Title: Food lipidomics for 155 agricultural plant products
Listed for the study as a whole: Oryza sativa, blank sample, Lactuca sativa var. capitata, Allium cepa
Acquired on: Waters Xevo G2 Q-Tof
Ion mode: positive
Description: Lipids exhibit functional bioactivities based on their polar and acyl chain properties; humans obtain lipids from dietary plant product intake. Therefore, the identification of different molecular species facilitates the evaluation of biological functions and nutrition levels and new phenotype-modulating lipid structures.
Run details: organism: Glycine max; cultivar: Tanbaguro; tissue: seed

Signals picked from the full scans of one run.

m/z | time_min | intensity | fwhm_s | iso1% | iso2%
193.144 | 14.34 | 5.7e2 | 6 | - | -
213.150 | 14.35 | 8.3e2 | 2 | - | -
283.154 | 14.35 | 7.1e2 | 3 | - | -
171.100 | 14.35 | 1.1e3 | 5 | - | -
302.191 | 14.35 | 9.2e2 | 2 | - | -
244.157 | 14.35 | 7.5e2 | 4 | - | -
271.153 | 14.36 | 1.1e3 | 5 | - | -
229.145 | 14.36 | 1.1e3 | 4 | - | -
181.085 | 14.36 | 9.9e2 | 2 | - | -
179.107 | 14.36 | 9.4e2 | 3 | - | -
119.090 | 14.36 | 7.6e2 | 6 | - | -
183.102 | 14.36 | 1.8e3 | 14 | - | -
244.154 | 14.36 | 7.9e2 | 4 | - | -
246.172 | 14.36 | 7.3e2 | 3 | - | -
201.112 | 14.36 | 7.1e2 | 2 | - | -
195.106 | 14.36 | 5.8e2 | 2 | - | -
211.099 | 14.36 | 5.6e2 | 2 | - | -
197.112 | 14.37 | 9.5e2 | 3 | - | -
243.123 | 14.37 | 6.4e2 | 2 | - | -
151.074 | 14.37 | 5.5e2 | 2 | - | -
245.142 | 14.37 | 5.8e2 | 5 | - | -
167.107 | 14.38 | 1.1e3 | 19 | - | -
171.141 | 14.39 | 9.6e2 | 3 | - | -
171.105 | 14.39 | 6.5e2 | 2 | - | -
267.146 | 14.39 | 9.1e2 | 2 | - | -
260.148 | 14.40 | 1.1e3 | 8 | - | -
253.181 | 14.40 | 6.6e2 | 3 | - | -
215.126 | 14.40 | 5.9e2 | 5 | - | -
193.124 | 14.40 | 7.6e2 | 2 | - | -
195.119 | 14.40 | 6.5e2 | 2 | - | -
241.106 | 14.40 | 6.0e2 | 4 | - | -
130.160 | 14.40 | 5.8e2 | 3 | - | -
251.182 | 14.41 | 9.4e2 | 2 | - | -
197.117 | 14.41 | 8.1e2 | 2 | - | -
241.140 | 14.41 | 8.0e2 | 2 | - | -
181.084 | 14.41 | 6.5e2 | 2 | - | -
304.177 | 14.41 | 5.6e2 | 4 | - | -
251.187 | 14.42 | 1.1e3 | 2 | - | -
320.210 | 14.42 | 8.3e2 | 1 | - | -
245.138 | 14.42 | 7.6e2 | 1 | - | -
